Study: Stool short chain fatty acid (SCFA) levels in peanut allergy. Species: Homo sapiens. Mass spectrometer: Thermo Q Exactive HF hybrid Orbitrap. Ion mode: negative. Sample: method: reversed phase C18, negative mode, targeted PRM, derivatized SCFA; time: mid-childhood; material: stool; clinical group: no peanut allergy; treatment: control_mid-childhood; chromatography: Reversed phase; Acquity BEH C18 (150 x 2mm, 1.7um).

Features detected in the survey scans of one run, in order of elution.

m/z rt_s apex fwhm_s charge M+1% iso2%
318.0918 581 1.7e4 3 - - -
309.0989 581 1.1e4 3 - - -
187.8725 581 7.2e3 16 - - -
440.1316 581 2.0e4 3 - - -
476.1083 581 9.8e3 2 - - -
180.9285 581 8.4e3 7 - - -
432.8645 581 7.8e3 6 - - -
377.1963 581 7.4e3 2 - - -
182.9875 581 7.2e3 11 - - -
185.0421 581 6.8e3 9 - - -
243.9554 581 6.4e3 20 - - -
430.9276 581 5.9e3 4 - - -
315.0730 582 1.0e4 3 - - -
345.9011 582 8.3e3 36 - - -
366.8740 582 7.4e3 5 - - -
331.1909 582 6.9e3 2 - - -
168.9190 582 6.5e3 11 - - -
287.1496 582 6.3e3 4 - - -
210.9362 582 1.0e4 20 - - -
400.9087 582 7.7e3 30 - - -
181.9308 582 6.6e3 10 - - -
288.9140 582 6.5e3 15 - - -
271.1547 582 5.9e3 11 - - -
339.9081 582 6.7e3 7 - - -
316.8867 582 6.3e3 6 - - -
162.8378 582 6.1e3 7 - - -
437.8478 583 6.0e3 8 - - -
201.0759 583 6.2e3 15 - - -
311.0955 583 8.8e3 6 - - -
290.9028 583 7.4e3 11 - - -
275.9055 583 6.2e3 3 - - -
320.8704 583 6.0e3 6 - - -
174.9136 584 1.5e4 6 - - -
297.1165 584 9.6e3 11 - - -
431.2278 584 9.1e3 3 - - -
292.9865 584 7.2e3 16 - - -
425.1611 584 6.8e3 10 - - -
317.1387 584 6.2e3 3 - - -
371.1891 584 1.8e4 10 - - -
411.1453 584 1.4e4 4 - - -
181.0858 584 1.8e4 10 - - -
248.9181 584 1.6e4 45 - - -
471.2414 584 1.2e4 3 - - -
388.8778 584 6.2e3 5 - - -
392.8692 584 6.4e3 11 - - -
227.1281 585 1.6e4 7 - - -
285.0797 585 6.3e3 1 - - -
381.1141 585 6.0e3 5 - - -
255.0365 585 1.1e4 3 - - -
430.9276 585 7.8e3 3 - - -
325.9005 585 7.6e3 14 - - -
184.8942 585 6.2e3 4 - - -
297.0605 585 2.2e4 6 - - -
190.9462 585 1.2e4 24 - - -
325.0793 585 8.9e3 9 - - -
388.8907 585 8.7e3 67 - - -
286.9694 585 8.0e3 3 - - -
235.8611 585 7.7e3 23 - - -
267.8863 585 6.4e3 6 - - -
360.1721 586 9.7e3 3 - - -
228.9594 586 6.6e3 6 - - -
162.8379 586 6.3e3 2 - - -
228.9934 586 6.1e3 7 - - -
253.9030 586 5.9e3 3 - - -
224.8822 586 9.0e3 48 - - -
209.9345 586 8.8e3 35 - - -
369.1735 586 8.1e3 15 - - -
154.9892 586 7.5e3 10 - - -
265.0301 586 6.3e3 7 - - -
401.1221 586 8.4e3 11 - - -
316.9054 586 6.9e3 2 - - -
285.0472 587 1.0e4 3 - - -
310.1558 587 9.2e3 19 - - -
445.0831 587 7.4e3 22 - - -
444.8904 587 7.2e3 18 - - -
475.2670 587 1.7e4 3 - - -
481.3164 587 1.5e4 2 - - -
174.9135 587 1.0e4 5 - - -
180.9289 587 7.9e3 4 - - -
385.9383 587 6.6e3 17 - - -
283.1005 588 1.0e4 8 - - -
341.1599 588 8.6e3 32 - - -
331.1543 588 7.7e3 2 - - -
160.8408 588 6.9e3 21 - - -
383.2071 588 1.1e4 4 - - -
355.1403 588 7.7e3 3 - - -
312.9348 588 6.2e3 3 - - -
488.0802 588 1.5e4 26 - - -
234.9756 588 8.7e3 2 - - -
229.9003 588 6.9e3 17 - - -
435.1232 588 6.6e3 17 - - -
175.0600 588 6.2e3 10 - - -
379.2333 588 6.1e3 6 - - -
384.1458 588 6.1e3 2 - - -
242.8741 589 1.2e4 16 - - -
417.1022 589 6.2e3 3 - - -
297.0589 589 1.8e4 3 - - -
369.9050 589 7.8e3 5 - - -
437.8478 589 6.5e3 2 - - -
385.1217 589 7.3e3 13 - - -
